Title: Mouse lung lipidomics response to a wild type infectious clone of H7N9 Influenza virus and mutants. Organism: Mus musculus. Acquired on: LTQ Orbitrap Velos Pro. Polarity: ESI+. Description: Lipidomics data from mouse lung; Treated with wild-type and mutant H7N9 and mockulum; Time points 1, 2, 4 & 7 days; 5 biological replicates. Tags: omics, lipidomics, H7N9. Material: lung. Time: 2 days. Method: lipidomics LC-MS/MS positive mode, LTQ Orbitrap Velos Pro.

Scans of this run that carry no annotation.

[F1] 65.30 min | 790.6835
605.6150:999  184.0268:677  649.7223:105
773.8121:78  772.7634:77  747.4990:55
185.0279:51  666.7893:45

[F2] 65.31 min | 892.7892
184.0723:999  577.5133:43  635.4538:40

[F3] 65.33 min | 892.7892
829.7870:999  577.6096:736  573.5600:408
575.5587:263  874.8037:233  591.5763:231
593.5603:185  637.5963:171  811.8673:135
551.6351:130  611.5358:125  619.5554:116
847.7935:115  592.6670:114  547.7011:111
590.6193:108  603.6821:97  613.5750:91
576.5994:91  605.7151:87  549.5737:84
618.6318:66

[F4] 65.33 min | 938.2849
920.8326:999  919.6893:942  305.9419:839
878.7449:405  655.7775:392  654.5613:311
877.8848:277  640.4165:251  681.6348:250
880.0156:246  307.0117:224  896.7565:196
333.2386:179  639.5406:175  682.5236:133
657.2430:125  777.6995:104  678.6350:102
902.6072:101  394.9846:98  892.2443:98
518.3561:95

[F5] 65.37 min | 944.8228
881.8678:999  926.9172:191  599.6064:115
603.5982:77  617.5887:71  601.5959:55
616.6111:51  899.8921:43

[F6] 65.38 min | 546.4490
447.3841:999  529.4838:566  528.5158:282
527.6479:101  483.3437:62  501.3262:49

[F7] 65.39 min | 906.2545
355.0687:999  359.0274:899  221.0835:634
341.0167:575  299.0607:542  149.0443:514
225.0420:462  281.0501:370  285.0086:351
239.0941:337  429.0874:309  415.0353:179
400.9831:150  167.0547:117  344.9746:100
418.9934:76  295.1019:52  266.9977:43

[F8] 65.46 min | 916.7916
871.8181:999  615.5236:761  589.5027:476
617.5686:333  591.5471:256  899.7993:232
575.5426:227  601.5471:210  881.8187:184
603.5945:125  619.5728:117  871.0422:115
616.5215:109  618.5320:84  898.8374:79
577.6315:77  853.8042:61  602.5909:58

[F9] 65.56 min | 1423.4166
876.2864:999  848.5613:775  1277.5806:743
1150.2759:692  1255.0050:525  846.5565:524
822.3226:441  1364.0951:361  1406.1438:248

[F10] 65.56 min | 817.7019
184.0252:999  799.7552:211  185.0237:211
798.7748:127  186.0581:42

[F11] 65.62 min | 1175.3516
237.0780:999  238.0787:220  239.0746:122
223.0625:85  311.0979:56  163.0596:42

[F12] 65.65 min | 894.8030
184.0725:999  317.2074:602  611.4615:411
637.4767:385  638.4811:267  319.2232:206
577.5175:203  613.4767:198  612.4647:196
575.5013:170  639.4913:130  318.2112:126
549.4828:120  293.2076:116  614.4821:71
95.0854:61  551.4973:61  321.2387:60
109.1010:49  640.4952:45  320.2300:43

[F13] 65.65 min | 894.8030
577.5769:999  575.5532:820  894.8065:635
549.5305:536  831.8097:358  551.5538:255
639.5699:65  611.5352:58  613.5354:58
593.6556:54  638.5714:51  637.5864:51
612.5327:48  876.8334:42

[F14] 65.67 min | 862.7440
589.5103:999  845.7548:973  575.5740:597
563.5305:387  827.7886:316  591.5258:291
549.5543:244  577.6024:239  617.5663:157
565.5721:135  603.5925:109  547.5460:107
677.6183:50  803.6888:48  775.7366:46
573.6401:40  561.5399:40

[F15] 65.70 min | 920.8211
857.8096:999  575.5425:956  601.5652:668
603.5902:510  577.5682:427  902.8744:116
638.5363:98  839.7867:94  619.5632:72
637.5565:60  593.6395:51

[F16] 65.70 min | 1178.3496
237.0780:999  238.0790:356  239.0748:347
223.0630:80  163.0601:72  240.0763:57
311.0967:51

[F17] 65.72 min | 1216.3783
1199.1622:999  1002.7081:373  913.5176:346
1143.0515:328  855.5444:291  667.5168:287
1157.0996:166  1200.0016:165  1039.2469:155
819.8088:142  965.0178:141  934.7842:124
1174.1569:121  1159.9900:109  837.8799:109
474.3224:104  1157.8167:93  611.2271:89
1079.6622:87  835.9812:70  1058.0614:65
1133.0414:64

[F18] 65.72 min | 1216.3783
1198.3455:999  854.1691:518  1156.0878:431
817.7031:381  445.5110:370  1199.3341:335
1128.3868:302  1172.8890:274  469.3867:263
872.1272:263  1081.3190:252  1061.5626:249
1116.1442:236  1006.0106:218  797.8030:214
587.6962:205  676.4474:200  870.9386:197
588.8617:191  1100.2313:189  613.3635:179
1158.8673:178

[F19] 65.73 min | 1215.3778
1197.1210:999  1156.0060:482  974.5098:459
1153.3802:391  864.8658:299  1180.5009:279
897.9816:247  737.7819:230  1085.0415:223
971.2461:218  804.7180:217  1128.1533:213
825.8088:210  1027.3085:209  641.5033:208
1095.9962:208  1077.2095:206  1121.1027:199
1006.2015:198  1157.8048:189  1183.2354:182
933.2458:181

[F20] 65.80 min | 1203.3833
1144.2123:999  951.6027:858  1187.1672:708
1012.4155:649  1127.5629:630  520.2524:566
767.8744:519  1186.2378:492  623.6333:491
642.9394:482  1142.9612:476  829.6981:475
1048.2953:449  709.5477:438  906.0435:431
877.8031:421  870.0330:406  568.4944:402
1159.8971:374  838.6112:373  972.1250:354
826.9034:342

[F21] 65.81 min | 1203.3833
1185.0361:999  1126.3602:765  1167.8292:761
1186.2969:660  837.7721:539  1145.0961:535
537.3510:404  675.8058:377  936.9376:369
904.3555:368  1166.8782:365  1127.2534:358
747.6276:331  864.8638:323  721.6779:304
1130.0175:300  1143.8220:276  798.6973:275
1143.1294:271  295.1087:263  892.5992:262
1036.7255:257

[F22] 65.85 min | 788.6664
771.7272:999  184.0394:974  601.5619:721
489.4341:376  491.4722:337  549.5414:282
573.5386:276  493.4560:257  547.5197:217
647.6774:181  599.5544:168  603.6077:162
517.4810:156  753.7155:150  515.4297:132
770.7631:132  575.5831:121  545.4998:69
543.4678:66  521.5466:62  185.0117:59
571.5209:54

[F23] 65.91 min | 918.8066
873.8800:999  591.5587:755  617.5372:732
575.6193:592  619.5592:548  603.6414:305
918.8054:260  616.6566:221  601.6006:180
873.1989:177  577.5990:163  855.8108:158
618.6254:110  590.5308:107  900.7900:102
593.5579:101  589.4824:87  615.5826:76
621.6647:67  576.5803:55  579.6091:54
637.6083:53

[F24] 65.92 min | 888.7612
871.8357:999  589.5728:799  575.5901:487
615.5450:463  853.8038:395  617.5927:338
591.5269:291  601.5652:230  603.6179:183
871.1301:160  856.7279:135  573.5317:99
577.6262:90  872.5055:42

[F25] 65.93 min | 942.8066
897.7716:999  615.5444:559  603.5785:200
617.5598:79  924.7822:69  879.7609:47
601.5725:40

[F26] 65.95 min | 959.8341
941.8987:999  899.8271:751  914.8588:629
923.7648:603  896.9478:563  630.6084:455
874.8917:358  928.0437:354  632.6647:315
921.9460:246  604.6466:241  677.5813:231
603.7501:219  675.4915:207  840.7288:197
900.7289:197  631.7496:195  942.7502:184
913.5001:182  901.8021:157  839.9670:150
898.2570:142

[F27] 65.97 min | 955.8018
937.9097:999  897.9377:912  923.8958:418
895.8934:336  837.8241:171  938.9166:166
699.7456:142  867.9667:140  894.0503:113
896.7245:86  836.7686:86  809.8378:80
910.3523:79  673.5237:76  870.4674:71
671.6888:68  893.2037:68  793.7993:65
871.7369:64  919.8563:59  823.8829:58
920.9078:55

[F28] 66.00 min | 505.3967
487.4702:999  460.3172:338  283.1172:255
488.4225:227  431.3796:137  445.4608:117
281.0882:116  403.3516:102  417.1379:96
469.4821:95  489.1537:89  282.0651:87
459.3547:85  486.5198:76  446.7139:66
470.5109:63  462.3414:59  365.3412:58
319.3589:55  125.0085:54  255.2209:53
209.1981:53

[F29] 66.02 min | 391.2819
148.9487:999  279.1386:905  113.0872:320
261.0181:248  166.9622:213  373.3897:128

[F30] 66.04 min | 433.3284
275.0768:999  289.0726:838  141.0949:559
127.0799:551  320.8949:423  293.1353:321
322.9120:317  85.1161:286  307.2686:252
148.9784:189  415.3504:154  99.0977:123
345.0560:57  416.1917:48  414.7188:46
318.9576:42

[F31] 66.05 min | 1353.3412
951.0538:999  1336.1846:620  552.5026:565
1206.1493:548  1194.0520:518  1070.0315:390
1111.8937:374  1134.0729:321  1294.1243:318
619.3147:307  1296.5745:304  1097.7625:295
1052.7458:282  806.7405:270  1090.1593:238
1117.3300:226  372.1727:225  985.8182:186
694.9433:178  1205.4559:153  944.6749:151
1196.1549:146

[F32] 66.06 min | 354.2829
103.0772:999  175.0334:702  337.1925:328
336.3569:72

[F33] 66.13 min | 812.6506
627.6094:999  795.7095:717  753.7539:260
197.0972:127  777.7559:125  184.0396:113
671.7803:96  725.7014:79  752.5756:74
605.6439:71  208.0465:61  535.3728:58
794.9523:55  793.9066:40

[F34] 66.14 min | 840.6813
780.6962:999  823.6869:747  795.6885:471
197.0193:415  655.5923:312  781.7045:303
597.5269:190  545.5134:185  599.5390:152
543.5137:139  779.7028:105  569.5302:73
595.5229:72  763.6243:70  527.5698:65
601.6440:57  805.8124:57  237.0497:57
777.7333:55  677.7224:52  509.5366:52
793.6241:51

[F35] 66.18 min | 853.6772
712.7625:999  794.6738:689  835.8021:283
810.7412:266  597.5311:182  184.0597:87
836.8380:76  670.7842:75  711.9878:70
577.5970:66  523.3879:61  796.0939:60
571.5219:46  808.2937:42

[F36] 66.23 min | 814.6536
797.7451:999  184.0355:888  575.5603:685
629.6256:426  796.7999:279  493.4944:270
521.4992:217  573.5760:216  547.4958:190
599.6002:167  517.4708:157  543.4982:138
541.4916:106  185.0339:101  569.4917:100
779.8146:100  795.7892:92  597.5195:90
519.5392:85  571.4285:78  601.6456:76
673.7357:70

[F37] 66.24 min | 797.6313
797.6322:999  197.0799:853  184.0725:284
198.0832:283  196.0725:53  199.0847:42
95.0853:41  149.1320:39

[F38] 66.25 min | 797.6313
197.0281:999  765.7556:413  198.0509:322
779.7200:283  738.7751:205  715.6169:191
600.6365:190  656.7093:147  601.5969:146
714.6572:132  764.7836:126  766.7151:112
237.1035:111  599.6862:111  544.5323:97
737.7817:95  646.6285:93  687.6969:92
612.6768:89  701.6505:88  613.6067:86
647.5465:84

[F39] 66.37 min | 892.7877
619.5865:999  875.7599:691  577.5881:549
593.5640:520  618.5989:495  591.5494:453
592.5674:331  578.5885:237  579.5923:231
617.6057:144  576.5880:110  621.6605:100
620.6620:86  551.6111:77  594.5732:75
595.5835:63  605.5885:63  565.5602:56
857.8939:55  847.9152:52  604.6727:49
575.5527:47

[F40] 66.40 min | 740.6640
579.5837:999  467.4247:810  466.4345:779
578.5724:450  551.5221:431  440.3961:379
441.3908:314  465.4301:267  550.5769:266
723.6962:260  468.4346:184  439.3923:179
469.4437:170  495.4787:157  494.4528:124
577.5662:90  523.4854:70  722.8203:68
549.5504:61  493.4834:45

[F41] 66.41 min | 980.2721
299.0604:999  359.0270:948  355.0681:902
149.0442:796  221.0833:770  281.0499:637
341.0165:548  225.0417:513  415.0348:406
239.0939:400  285.0084:320  344.9748:225
429.0873:202  167.0544:201  400.9819:106
475.0018:69  418.9967:57  295.1035:56
207.0301:52  266.9979:48  147.0651:43
326.9637:40

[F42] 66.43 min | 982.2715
280.9792:999  429.0522:932  505.1035:811
431.0846:766  503.1127:755  430.0656:698
355.0921:578  504.0901:491  281.9630:422
340.9755:401  283.0137:372  357.0425:316
965.2662:263  343.0034:252  356.0558:241
342.0179:159  266.8880:155  221.0992:82
415.0696:82  324.9979:65  326.9819:61
248.9760:58

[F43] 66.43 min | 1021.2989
1002.9834:999  1003.9913:749  934.0609:540
963.5231:380  977.7816:329  654.7052:280
922.1152:242  961.8083:237  685.7015:234
641.5695:220  960.0936:220  631.4915:209
932.0580:209  838.8900:206  642.5173:182
435.4128:171  796.9695:164  992.7119:160
602.6486:151  585.5321:150  957.7633:144
689.6842:137

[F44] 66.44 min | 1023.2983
1005.8988:999  979.0238:355  963.4880:309
1004.9202:276  777.4557:244  794.7473:211
754.5746:208  853.0516:204  732.0388:198
979.6456:149  653.4170:137  925.0178:132
582.3804:132  819.8280:132  343.3431:130
950.9968:129  837.7617:128  951.9757:127
313.3492:123  643.6578:122  767.9977:118
328.2630:114

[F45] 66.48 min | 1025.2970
1007.9850:999  1007.0714:730  771.1953:478
837.8019:442  907.2363:436  983.9491:381
1009.0193:381  937.8177:340  824.0684:339
416.3148:321  989.0546:315  718.6202:315
784.5693:280  443.3945:259  966.9436:259
922.9973:244  491.4879:233  961.8257:230
713.4293:216  509.2541:214  707.6454:213
742.6808:200

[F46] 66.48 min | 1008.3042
990.3254:999  949.9747:516  975.8973:431
934.0781:420  726.6331:379  281.1136:252
945.1058:245  976.8901:233  991.4966:222
972.0691:217  799.8324:190  838.0739:185
965.1016:178  725.8405:177  815.7358:171
962.2465:169  851.6498:164  600.6234:161
711.7888:158  878.9896:158  947.8855:157
950.9049:156

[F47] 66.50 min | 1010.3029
991.9230:999  974.0685:515  992.7163:496
981.5687:478  950.4142:442  909.8514:367
624.6100:294  892.9746:274  805.9102:268
978.0033:258  715.4812:253  879.6458:238
390.0918:234  363.1077:219  722.3931:214
503.2943:210  556.6483:193  907.0784:160
847.8221:148  837.9894:145  281.0867:144
754.8047:136

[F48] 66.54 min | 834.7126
575.5385:999  549.5378:740  603.5992:354
577.5729:268  817.7886:93  561.4946:76
576.2617:50  799.7650:43  775.6089:41

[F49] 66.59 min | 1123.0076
1105.1207:999  1064.3428:231  1106.1292:230
1062.4637:216  993.0635:183  1063.2496:169
1035.0328:152  1088.2335:134  545.6040:132
732.8530:123  838.7061:116  1080.0973:112
546.4619:111  1079.1346:102  936.8892:100
1048.5897:99  865.3931:98  835.7906:98
1024.0995:96  762.5015:94  999.9928:93
986.5525:93

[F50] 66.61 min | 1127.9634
1110.0895:999  1068.1486:832  1109.1176:272
1067.2814:248  998.0143:244  1065.2987:217
1111.0693:206  943.9434:196  503.0963:192
941.8776:191  883.8920:185  1070.0582:179
1083.1393:177  380.2764:171  837.9711:171
881.9673:168  1052.0909:166  1066.1938:160
841.9797:160  847.2623:158  1054.2064:155
429.2590:149

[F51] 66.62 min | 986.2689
431.1031:999  432.1191:957  507.2046:848
283.0393:828  433.1326:820  506.1492:693
357.1694:590  282.0770:580  430.1501:545
505.1643:493  280.9990:475  509.2234:371
504.2783:367  434.1003:352  343.0749:344
284.0128:339  508.0763:319  358.0254:293
969.1967:287  429.1279:286  359.0618:257
285.0115:252

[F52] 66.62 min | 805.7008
184.0723:999  151.1111:211  185.0760:167
578.5197:150  142.1219:141  152.1143:78
681.6389:44

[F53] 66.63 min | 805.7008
578.5995:999  788.7019:721  577.5884:373
787.8406:314  532.4868:248  664.7144:199
681.7673:157  506.5593:131  184.0065:129
531.4625:116  746.5797:112  606.7175:94
770.8517:92  786.9133:81  505.5000:75
745.7908:65  680.7522:63  760.8617:57
421.3904:51  552.5979:51  762.7288:46
620.6979:42

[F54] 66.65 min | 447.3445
289.0745:999  141.0581:711  307.1460:323
99.1027:159  85.0929:141  148.9556:58

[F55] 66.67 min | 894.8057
577.5804:999  877.8147:746  621.5933:557
639.5564:438  613.5244:434  579.5813:230
595.6481:229  597.6234:220  578.5435:213
620.5912:211  612.5551:159  599.5673:158
594.5590:147  593.6198:134  877.1764:134
598.5652:128  596.5356:113  603.6117:111
575.5385:104  319.3043:93  549.5634:90
551.6094:89

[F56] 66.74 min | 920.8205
619.5616:999  603.5530:857  577.5602:620
593.5348:469  857.8802:270  618.5442:243
605.6541:225  575.6065:203  875.8442:168
621.6012:162  835.8433:159  902.8154:158
639.5841:146  592.5175:135  903.8083:119
617.6166:111  601.6429:107  573.5930:107
838.8390:106  604.6354:104  591.6091:98
620.5770:94

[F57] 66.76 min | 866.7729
849.7223:999  547.5050:424  545.4720:339
593.5471:281  595.5421:233  573.5411:191
569.4937:148  599.5505:129  831.7605:128
579.5655:107  601.5521:105  571.5391:101
551.6427:99  567.5116:93  578.5963:75
577.5426:73  592.5795:73  623.5914:71
575.5652:44  549.5397:43  850.4475:41

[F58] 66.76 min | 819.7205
184.0722:999  185.0759:242  186.0766:136
124.9992:69  95.0849:43

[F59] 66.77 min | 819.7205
802.7892:999  801.7959:716  184.0234:577
547.5633:441  575.5740:436  521.5109:425
520.4924:370  576.5541:357  548.4901:297
546.5214:288  522.5215:255  574.5793:242
185.0330:153  800.8779:136  602.6211:134
563.6179:106  519.5860:103  601.6453:103
784.8438:98  186.0515:73  577.6268:73
783.8615:69

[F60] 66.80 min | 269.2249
213.1145:999  175.1418:389  199.0909:323
189.1143:322  93.0437:294  173.0876:286
227.1036:268  177.1236:236  159.0423:205
187.0848:203  95.0876:172  161.1018:172
107.1316:152  119.0366:140  163.1536:138
201.1122:118  109.0630:115  185.1205:111
145.0455:109  135.1360:105  121.1179:102
149.1345:96
